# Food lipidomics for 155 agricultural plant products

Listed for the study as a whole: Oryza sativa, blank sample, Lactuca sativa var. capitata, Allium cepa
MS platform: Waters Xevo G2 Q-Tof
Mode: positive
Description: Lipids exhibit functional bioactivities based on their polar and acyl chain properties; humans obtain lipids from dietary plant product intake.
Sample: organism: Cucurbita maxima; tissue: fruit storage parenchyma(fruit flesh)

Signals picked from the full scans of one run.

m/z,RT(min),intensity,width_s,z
199.1725,11.62,3.4e2,2,-
690.4924,11.63,8.5e2,2,-
171.1544,11.63,3.1e2,4,-
691.5186,11.63,2.8e2,5,-
689.4986,11.64,3.0e2,2,-
188.9593,11.64,1.1e3,4,-
170.1311,11.65,1.2e3,12,-
129.1043,11.65,4.5e2,4,-
147.9327,11.65,1.0e3,6,-
209.0669,11.65,3.5e2,2,-
392.2908,11.66,5.5e2,6,-
714.4946,11.68,4.8e2,2,-
338.3423,11.68,4.0e2,2,-
689.4887,11.68,3.9e2,3,-
392.2811,11.68,3.5e2,2,-
876.7999,11.68,6.9e2,2,-
761.6206,11.68,3.6e2,2,-
902.8322,11.68,2.9e2,1,-
167.0373,11.69,4.1e2,6,-
697.4654,11.69,3.4e2,2,-
207.1612,11.69,3.3e2,3,-
1254.1423,11.69,3.0e2,2,-
149.0258,11.70,9.6e2,8,-
1017.8768,11.70,3.0e2,1,-
714.5044,11.71,3.4e2,2,-
712.4921,11.72,4.9e2,4,-
427.3817,11.72,3.7e2,2,-
695.4710,11.72,3.1e2,2,-
171.1510,11.72,4.7e2,3,-
710.4898,11.72,2.9e2,3,-
279.1619,11.73,3.8e2,6,-
1017.8514,11.73,3.5e2,2,-
693.4448,11.73,3.0e2,4,-
762.6337,11.74,2.9e2,3,-
392.2849,11.75,5.3e2,4,-
338.3461,11.75,4.4e2,3,-
790.6668,11.75,2.9e2,4,-
147.9334,11.76,1.0e3,10,-
761.6230,11.76,6.9e2,6,-
279.1562,11.76,3.6e2,3,-
1017.8395,11.77,3.1e2,1,-
130.0501,11.77,4.6e2,2,-
575.5019,11.78,3.1e2,3,-
427.3804,11.78,2.9e2,2,-
716.5119,11.78,3.2e2,2,-
573.4957,11.78,2.9e2,2,-
190.9604,11.79,1.2e3,4,-
790.6224,11.79,3.3e2,1,-
761.5929,11.79,4.5e2,1,-
710.4632,11.79,3.6e2,4,-
1017.8771,11.80,4.1e2,2,-
171.1359,11.80,2.9e2,1,-
251.1879,11.80,2.9e2,3,-
689.4905,11.80,3.8e2,2,-
392.2899,11.81,5.4e2,2,-
693.4359,11.81,3.7e2,2,-
188.9611,11.81,1.1e3,14,-
762.6167,11.81,2.9e2,2,-
207.1624,11.81,3.3e2,3,-
217.1143,11.82,3.0e2,2,-
690.5060,11.83,1.1e3,2,-
129.1021,11.83,4.1e2,2,-
956.9248,11.83,3.3e2,2,-
790.6440,11.84,6.0e2,2,-
688.4887,11.85,8.5e2,6,-
789.6553,11.85,6.1e2,10,-
712.4870,11.85,5.2e2,5,-
693.4464,11.85,4.9e2,1,-
149.0261,11.86,9.0e2,5,-
1016.8656,11.86,5.9e2,4,-
279.1591,11.86,5.4e2,3,-
129.1073,11.86,5.2e2,2,-
171.1529,11.86,3.6e2,2,-
129.1038,11.86,3.3e2,7,-
956.9239,11.87,3.7e2,2,1
689.5002,11.88,3.2e2,4,-
171.1494,11.88,5.9e2,1,-
1016.8469,11.88,5.5e2,7,-
714.5084,11.88,3.9e2,4,-
690.5199,11.88,6.0e2,3,-
688.4905,11.89,8.5e2,2,-
241.2079,11.90,5.6e2,4,-
169.1373,11.91,4.3e2,3,-
790.6288,11.91,6.9e2,1,-
761.6043,11.92,9.7e2,1,-
712.4931,11.93,4.6e2,3,-
688.4807,11.93,8.3e2,4,-
1017.8411,11.94,4.9e2,2,-
279.1636,11.94,4.8e2,6,-
167.0388,11.94,3.6e2,3,-
671.4609,11.94,3.3e2,2,-
762.6344,11.95,3.5e2,5,-
1016.8758,11.95,3.2e2,3,-
392.2892,11.96,5.6e2,6,-
207.1611,11.96,3.9e2,3,-
695.4575,11.96,3.1e2,2,-
147.9329,11.97,1.2e3,14,-
712.4909,11.97,5.5e2,1,-
789.6587,11.98,5.7e2,1,1
219.1808,11.99,4.7e2,3,-
712.4814,11.99,4.8e2,2,-
171.1471,11.99,4.6e2,3,-
188.9576,12.00,1.0e3,4,-
129.1055,12.00,2.9e2,4,-
170.1281,12.00,7.7e2,2,-
688.4970,12.00,7.4e2,1,1
190.9593,12.01,1.0e3,9,-
712.4907,12.02,4.5e2,3,-
149.9328,12.02,1.3e3,6,-
575.5096,12.02,3.7e2,2,-
762.6105,12.02,6.3e2,3,-
427.3786,12.03,2.9e2,1,-
716.5276,12.04,3.9e2,2,-
209.0820,12.04,3.2e2,5,-
789.6615,12.04,8.5e2,1,-
695.4716,12.04,3.8e2,2,-
167.0378,12.05,6.1e2,2,-
790.6515,12.05,4.4e2,2,-
711.4804,12.05,2.9e2,4,-
338.3331,12.05,4.4e2,2,-
149.0297,12.05,6.5e2,1,-
392.2854,12.05,6.4e2,1,-
760.6030,12.05,3.1e2,2,-
688.4895,12.06,9.0e2,7,1
789.6286,12.06,7.1e2,4,-
1016.8520,12.07,3.5e2,4,-
241.2042,12.07,4.0e2,2,-
149.9286,12.08,8.1e2,2,-
710.4848,12.08,3.9e2,2,-
671.4704,12.08,3.5e2,2,-
790.6576,12.09,3.7e2,2,-
171.1518,12.09,3.6e2,2,-
207.1554,12.09,3.2e2,4,-
149.0248,12.11,1.0e3,4,-
689.4900,12.12,6.8e2,2,-
692.5197,12.13,3.1e2,2,-
693.4580,12.14,4.2e2,3,-
690.5008,12.14,7.6e2,3,-
789.6477,12.14,3.3e2,2,-
392.2900,12.15,5.3e2,3,-
167.0385,12.15,3.4e2,2,-
392.2721,12.15,4.3e2,2,-
717.4356,12.15,3.4e2,1,-
688.4990,12.15,6.4e2,3,-
427.3631,12.15,4.7e2,2,-
188.9639,12.16,6.4e2,2,-
714.5249,12.16,3.0e2,1,-
279.1597,12.16,5.7e2,3,-
693.4439,12.17,3.1e2,2,-
688.4839,12.18,5.7e2,3,1
1016.8493,12.18,3.2e2,4,-
167.0351,12.18,4.9e2,3,-
338.3464,12.19,4.3e2,2,-
241.2014,12.19,3.5e2,4,-
279.1644,12.19,3.3e2,3,-
171.1543,12.19,2.9e2,1,-
170.1310,12.20,1.4e3,14,-
693.4269,12.20,3.7e2,1,-
207.1598,12.21,4.8e2,1,-
130.0510,12.21,3.1e2,2,-
972.9390,12.21,3.4e2,3,-
689.4994,12.21,3.3e2,2,-
118.0877,12.21,3.2e2,5,-
147.9310,12.22,8.1e2,2,-
171.1495,12.22,4.9e2,1,-
714.4954,12.22,3.4e2,3,-
167.0403,12.22,3.2e2,1,-
970.9301,12.23,1.5e3,6,1
688.4897,12.24,9.7e2,2,-
710.4790,12.24,3.8e2,2,-
690.5112,12.24,6.0e2,3,-
690.5037,12.25,5.9e2,2,-
714.5064,12.25,3.0e2,2,-
688.4765,12.25,6.4e2,3,-
1016.8487,12.26,3.6e2,2,-
147.9259,12.26,6.6e2,1,-
279.1596,12.26,5.2e2,4,-
171.1362,12.27,5.0e2,2,-
169.1326,12.27,3.0e2,2,-
190.9597,12.27,9.7e2,7,-
167.0381,12.27,4.2e2,1,-
338.3348,12.27,3.4e2,2,-
191.0694,12.27,3.8e2,2,-
695.4505,12.27,2.9e2,4,-
710.4705,12.28,3.1e2,3,-
688.4937,12.29,7.8e2,2,-
693.4586,12.29,3.0e2,2,-
188.9594,12.29,1.3e3,6,-
147.9328,12.30,1.0e3,5,-
971.9262,12.30,7.8e2,1,-
130.0477,12.31,4.0e2,2,-
171.1505,12.31,3.9e2,8,-
279.1629,12.32,3.8e2,2,-
970.9475,12.33,3.7e2,2,-
712.4901,12.33,3.6e2,3,-
167.0357,12.33,3.1e2,3,-
209.0769,12.35,3.2e2,2,-
129.1035,12.36,4.4e2,15,-
692.5208,12.36,3.0e2,3,-
392.2958,12.36,3.7e2,7,-
199.1691,12.37,3.0e2,1,-
170.1279,12.38,1.1e3,2,1
693.4377,12.38,2.9e2,4,-
673.4729,12.39,3.2e2,2,-
712.4782,12.39,3.2e2,2,-
970.9219,12.40,3.0e2,2,-
688.4886,12.40,9.0e2,7,-
155.1135,12.41,5.1e2,3,-
1320.2416,12.43,4.0e2,3,-
147.9347,12.43,9.4e2,7,-
188.9594,12.44,1.0e3,17,-
167.0329,12.44,4.1e2,2,-
693.4510,12.44,3.6e2,4,-
150.0273,12.44,3.3e2,2,-
573.4876,12.44,2.9e2,2,-
170.1251,12.45,1.1e3,2,-
190.9570,12.45,9.8e2,4,-
279.1598,12.45,6.5e2,2,-
714.5120,12.45,4.0e2,2,-
169.1343,12.45,4.8e2,1,-
149.0252,12.45,1.2e3,14,-
715.4908,12.46,3.3e2,1,-
1321.2279,12.46,3.0e2,2,-
190.9612,12.46,8.0e2,4,-
690.5219,12.46,3.6e2,2,-
391.2889,12.47,1.3e3,2,-
392.2874,12.47,6.3e2,6,-
338.3441,12.47,3.5e2,3,-
171.1533,12.47,3.5e2,2,-
241.2045,12.48,5.7e2,2,-
710.4717,12.48,4.4e2,2,-
427.3823,12.48,4.2e2,3,-
965.7979,12.48,3.1e2,2,-
689.5038,12.49,6.4e2,2,-
149.0204,12.49,5.3e2,4,-
693.4640,12.49,3.5e2,3,-
147.9324,12.50,1.2e3,6,-
1320.2207,12.50,4.1e2,2,-
190.9613,12.52,7.5e2,2,-
156.1109,12.52,2.8e2,2,-
392.2851,12.52,4.2e2,1,-
171.1490,12.53,3.7e2,4,-
167.0359,12.53,5.7e2,6,-
1320.2310,12.53,4.6e2,3,-
710.4636,12.53,3.2e2,4,-
716.5189,12.53,3.0e2,3,-
391.2836,12.54,1.5e3,12,-
789.6550,12.54,2.9e2,2,-
190.9596,12.55,9.4e2,4,-
692.5113,12.55,4.0e2,3,-
712.4977,12.55,4.4e2,3,-
241.2032,12.55,4.0e2,3,2
413.2683,12.56,3.0e2,4,-
130.0492,12.56,3.0e2,2,-
689.4889,12.57,6.1e2,2,-
241.2070,12.57,4.0e2,1,-
671.4698,12.58,3.1e2,1,-
697.4887,12.59,3.2e2,2,-
693.4361,12.59,3.3e2,2,-
149.9317,12.60,1.2e3,8,-
721.4761,12.60,2.8e2,1,-
690.5020,12.61,7.9e2,1,-
689.4935,12.61,4.7e2,2,-
716.5128,12.61,3.2e2,2,-
427.3906,12.62,5.3e2,2,-
241.2034,12.62,5.6e2,2,-
712.4893,12.64,4.4e2,3,-
689.5063,12.64,3.9e2,3,-
279.1596,12.64,3.9e2,1,-
688.4915,12.64,1.0e3,6,-
169.1364,12.64,3.9e2,3,-
171.1372,12.64,3.4e2,2,-
338.3358,12.65,3.0e2,2,-
693.4473,12.66,4.3e2,6,-
149.0165,12.66,5.1e2,2,-
130.0488,12.67,5.0e2,1,-
279.1547,12.67,4.2e2,2,-
710.4663,12.67,2.9e2,4,-
241.2015,12.67,4.4e2,3,-
690.5003,12.68,5.9e2,3,1
183.1066,12.69,3.7e2,2,-
689.4918,12.70,6.2e2,5,-
391.2806,12.71,8.4e2,3,-
689.4800,12.71,6.5e2,2,-
712.4809,12.71,4.1e2,5,-
714.4936,12.72,4.4e2,3,-
712.4683,12.72,3.0e2,3,-
169.1330,12.73,3.2e2,2,-
170.1302,12.74,1.1e3,9,-
714.5081,12.74,6.3e2,3,-
149.0266,12.74,3.6e2,4,-
129.1027,12.74,5.7e2,2,-
190.9579,12.75,1.1e3,9,-
710.4763,12.75,5.0e2,2,-
693.4544,12.75,4.5e2,3,-
171.1497,12.75,4.0e2,4,-
692.5092,12.76,2.9e2,2,-
691.5036,12.76,3.2e2,2,-
695.4724,12.77,3.4e2,1,-
170.1265,12.77,1.0e3,3,-
688.4924,12.78,1.5e3,6,-
689.4840,12.79,5.4e2,2,-
149.0242,12.79,5.1e2,3,1
671.4446,12.79,3.7e2,1,-
710.4663,12.80,8.2e2,3,-
693.4489,12.80,3.7e2,6,-
715.5158,12.80,3.3e2,3,-
118.0884,12.81,2.9e2,4,-
234.0482,12.81,5.8e2,1,-
188.9601,12.81,7.8e2,2,-
391.2889,12.81,4.8e2,2,-
207.1581,12.81,2.9e2,2,-
695.4668,12.81,2.8e2,2,-
690.4878,12.83,9.1e2,2,-
199.0005,12.84,6.6e2,2,-
689.5028,12.84,5.2e2,3,-
716.5142,12.84,3.5e2,2,1
169.1389,12.84,3.0e2,2,-
129.1039,12.84,2.9e2,3,-
786.6004,12.84,2.8e2,3,-
688.4894,12.84,1.5e3,6,-
713.4959,12.85,3.5e2,1,-
709.4296,12.85,3.1e2,1,-
241.2012,12.86,4.1e2,2,-
190.9590,12.86,9.0e2,3,-
716.5261,12.87,2.9e2,2,-
710.4782,12.87,7.4e2,3,-
713.4824,12.88,5.0e2,1,-
573.4861,12.88,3.3e2,2,-
392.2909,12.88,3.0e2,2,-
171.1519,12.89,3.1e2,3,-
688.4829,12.89,1.2e3,7,-
714.5076,12.90,5.5e2,3,-
188.9525,12.91,7.3e2,2,-
170.1276,12.91,9.6e2,3,-
712.4774,12.91,4.6e2,1,-
190.9576,12.93,1.1e3,9,-
144.9815,12.93,3.8e2,3,-
690.4980,12.93,7.9e2,5,-
140.0006,12.93,3.8e2,2,-
573.4693,12.93,3.0e2,3,-
689.4736,12.94,7.3e2,1,-
146.9780,12.95,2.9e2,2,-
188.9597,12.97,1.0e3,9,-
689.4951,12.97,5.3e2,6,-
207.1580,12.97,3.3e2,2,-
171.1509,12.97,3.2e2,3,-
149.9315,12.99,1.3e3,7,-
167.0144,12.99,4.0e2,3,-
186.0402,12.99,5.3e2,3,-
170.1346,12.99,5.1e2,4,-
690.4980,13.00,4.0e2,3,-
186.0502,13.01,5.3e2,2,-
149.9283,13.02,6.4e2,2,-
712.4838,13.02,4.0e2,2,-
200.0597,13.03,6.6e2,11,-
171.1469,13.03,5.8e2,2,-
129.1004,13.07,3.4e2,1,-
196.9981,13.07,4.6e2,2,1
190.9570,13.08,8.6e2,2,-
186.0441,13.08,6.2e2,3,-
155.9754,13.10,3.7e2,3,-
103.9557,13.11,3.6e2,2,-
186.0397,13.11,3.0e2,2,-
182.9874,13.12,3.5e2,4,-
688.4954,13.12,3.7e2,2,-
118.0869,13.13,3.6e2,13,-
197.0058,13.14,8.6e2,2,-
241.2026,13.15,4.3e2,2,-
219.0912,13.17,3.1e2,2,-
171.1522,13.17,2.9e2,3,-
197.0013,13.18,5.4e2,6,-
129.1014,13.18,2.9e2,3,-
118.0880,13.19,3.2e2,2,-
190.9544,13.19,8.7e2,5,-
391.2830,13.19,3.0e2,2,-
688.4907,13.19,5.7e2,3,-
149.9322,13.21,1.1e3,11,-
155.9786,13.22,4.5e2,3,-
129.0989,13.22,5.3e2,1,-
103.9587,13.23,7.4e2,4,-
197.0000,13.23,7.0e2,3,-
118.0872,13.24,4.0e2,2,-
241.2024,13.24,3.1e2,1,-
170.1269,13.24,5.5e2,3,-
111.0867,13.24,3.3e2,2,-
147.9320,13.25,1.1e3,7,-
103.9552,13.25,8.4e2,3,-
129.0995,13.26,3.9e2,1,-
155.9717,13.26,6.3e2,4,-
234.0503,13.26,4.8e2,1,-
170.1324,13.26,4.7e2,3,-
688.4929,13.27,3.2e2,2,-
105.9557,13.27,4.4e2,3,-
198.1604,13.27,2.8e2,2,-
186.0435,13.28,3.3e2,3,-
171.1481,13.29,3.4e2,3,-
182.9851,13.31,5.7e2,3,-
188.9628,13.32,6.2e2,2,-
194.1171,13.32,2.9e2,4,-
